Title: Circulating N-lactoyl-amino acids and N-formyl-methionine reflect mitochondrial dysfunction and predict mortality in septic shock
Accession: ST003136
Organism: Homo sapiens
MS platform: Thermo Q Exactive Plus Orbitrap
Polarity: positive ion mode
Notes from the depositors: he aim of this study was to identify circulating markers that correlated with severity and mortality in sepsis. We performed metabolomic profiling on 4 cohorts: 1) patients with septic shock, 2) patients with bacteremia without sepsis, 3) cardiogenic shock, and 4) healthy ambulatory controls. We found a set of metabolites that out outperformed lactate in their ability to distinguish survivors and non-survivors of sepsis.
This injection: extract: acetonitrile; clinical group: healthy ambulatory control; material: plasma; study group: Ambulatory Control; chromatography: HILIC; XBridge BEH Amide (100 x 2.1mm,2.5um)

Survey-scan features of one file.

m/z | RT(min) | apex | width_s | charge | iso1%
251.101 | 3.18 | 6.2e5 | 6 | - | -
158.118 | 3.18 | 4.6e5 | 5 | - | -
80.948 | 3.18 | 3.6e5 | 25 | - | -
306.170 | 3.18 | 3.5e5 | 11 | - | -
146.060 | 3.18 | 2.6e5 | 9 | - | -
138.055 | 3.18 | 2.3e5 | 5 | - | -
118.065 | 3.18 | 2.3e5 | 11 | - | -
136.022 | 3.18 | 2.0e5 | 95 | - | -
248.141 | 3.18 | 2.0e5 | 9 | - | -
396.163 | 3.18 | 1.9e5 | 5 | - | -
184.064 | 3.18 | 1.7e5 | 5 | - | -
82.945 | 3.18 | 1.3e5 | 6 | - | -
152.022 | 3.20 | 9.5e5 | 10 | - | -
370.172 | 3.20 | 8.2e5 | 9 | - | -
245.077 | 3.20 | 4.8e5 | 7 | - | -
193.163 | 3.20 | 3.2e5 | 6 | - | -
194.006 | 3.20 | 2.9e5 | 8 | - | -
397.244 | 3.22 | 6.4e5 | 5 | - | -
274.201 | 3.22 | 6.1e5 | 14 | - | -
227.241 | 3.22 | 2.8e5 | 10 | - | -
307.065 | 3.24 | 6.3e5 | 7 | - | -
297.122 | 3.24 | 2.3e5 | 7 | - | -
309.062 | 3.24 | 1.9e5 | 7 | - | -
72.044 | 3.24 | 8.4e4 | 16 | - | -
333.246 | 3.26 | 9.8e5 | 13 | - | -
86.071 | 3.26 | 5.8e5 | 12 | - | -
302.196 | 3.26 | 3.6e5 | 13 | - | -
155.093 | 3.26 | 3.0e5 | 13 | - | -
603.265 | 3.26 | 1.8e5 | 9 | - | -
258.108 | 3.26 | 1.7e5 | 13 | - | -
99.043 | 3.28 | 4.4e5 | 12 | - | -
371.167 | 3.28 | 4.0e5 | 10 | - | -
112.050 | 3.28 | 3.9e5 | 12 | - | -
208.133 | 3.28 | 3.4e5 | 9 | - | -
370.208 | 3.28 | 2.6e5 | 14 | - | -
71.048 | 3.28 | 1.6e5 | 10 | - | -
102.066 | 3.28 | 1.4e5 | 12 | - | -
226.082 | 3.28 | 1.4e5 | 13 | - | -
332.232 | 3.28 | 1.4e5 | 7 | - | -
227.010 | 3.30 | 3.1e5 | 9 | - | -
86.070 | 3.30 | 1.3e5 | 10 | - | -
270.040 | 3.30 | 1.3e5 | 8 | - | -
114.084 | 3.32 | 1.1e6 | 10 | - | -
113.979 | 3.32 | 3.5e5 | 9 | - | -
339.141 | 3.32 | 3.5e5 | 12 | - | -
113.405 | 3.32 | 2.5e5 | 13 | - | -
279.131 | 3.32 | 2.5e5 | 6 | - | -
496.339 | 3.32 | 1.3e5 | 13 | - | -
330.227 | 3.34 | 6.6e5 | 14 | 1 | 18
356.192 | 3.34 | 3.3e5 | 7 | - | -
256.300 | 3.34 | 2.3e5 | 36 | - | -
292.022 | 3.34 | 2.1e5 | 8 | - | -
490.207 | 3.34 | 1.0e5 | 6 | - | -
96.044 | 3.35 | 6.1e5 | 6 | - | -
230.048 | 3.37 | 5.0e5 | 11 | - | -
180.088 | 3.37 | 2.0e5 | 7 | - | -
255.145 | 3.37 | 1.1e5 | 6 | - | -
272.185 | 3.39 | 8.8e5 | 11 | 1 | 16
114.081 | 3.39 | 6.5e5 | 12 | - | -
114.085 | 3.39 | 6.0e5 | 18 | - | -
312.130 | 3.39 | 5.2e5 | 9 | - | -
142.086 | 3.39 | 5.0e5 | 11 | - | -
122.096 | 3.39 | 2.7e5 | 6 | - | -
150.091 | 3.39 | 2.0e5 | 11 | - | -
114.032 | 3.39 | 1.5e5 | 4 | - | -
79.228 | 3.39 | 1.5e5 | 5 | - | -
79.450 | 3.39 | 9.6e4 | 6 | - | -
269.074 | 3.39 | 7.1e4 | 6 | - | -
161.137 | 3.39 | 6.7e4 | 8 | - | -
296.214 | 3.39 | 6.3e4 | 5 | - | -
229.082 | 3.41 | 2.7e5 | 8 | - | -
240.071 | 3.41 | 2.2e5 | 18 | - | -
157.061 | 3.41 | 1.9e5 | 7 | - | -
133.050 | 3.41 | 1.8e5 | 7 | - | -
248.128 | 3.41 | 1.6e5 | 7 | - | -
85.028 | 3.41 | 1.2e5 | 10 | - | -
97.028 | 3.41 | 1.0e5 | 8 | - | -
343.223 | 3.41 | 8.4e4 | 7 | - | -
351.066 | 3.41 | 6.3e4 | 8 | - | -
220.108 | 3.41 | 6.1e4 | 15 | - | -
367.223 | 3.41 | 5.9e4 | 5 | - | -
239.091 | 3.43 | 2.7e5 | 13 | - | -
114.128 | 3.43 | 2.7e5 | 8 | - | -
241.107 | 3.43 | 2.3e5 | 10 | - | -
211.071 | 3.43 | 1.4e5 | 8 | - | -
585.270 | 3.43 | 1.1e5 | 7 | 1 | 46
875.072 | 3.43 | 1.0e5 | 23 | - | -
220.137 | 3.43 | 8.9e4 | 10 | - | -
160.133 | 3.45 | 4.7e5 | 11 | - | -
100.112 | 3.45 | 4.7e5 | 5 | - | -
159.051 | 3.45 | 2.2e5 | 9 | - | -
198.112 | 3.45 | 1.2e5 | 8 | - | -
175.054 | 3.45 | 6.2e4 | 6 | - | -
155.081 | 3.45 | 6.0e4 | 12 | - | -
257.149 | 3.47 | 1.2e6 | 10 | 1 | 13
127.098 | 3.47 | 7.4e5 | 5 | - | -
125.164 | 3.47 | 5.2e5 | 4 | - | -
139.050 | 3.47 | 4.3e5 | 10 | - | -
181.061 | 3.47 | 3.6e5 | 10 | - | -
259.092 | 3.47 | 2.1e5 | 9 | - | -
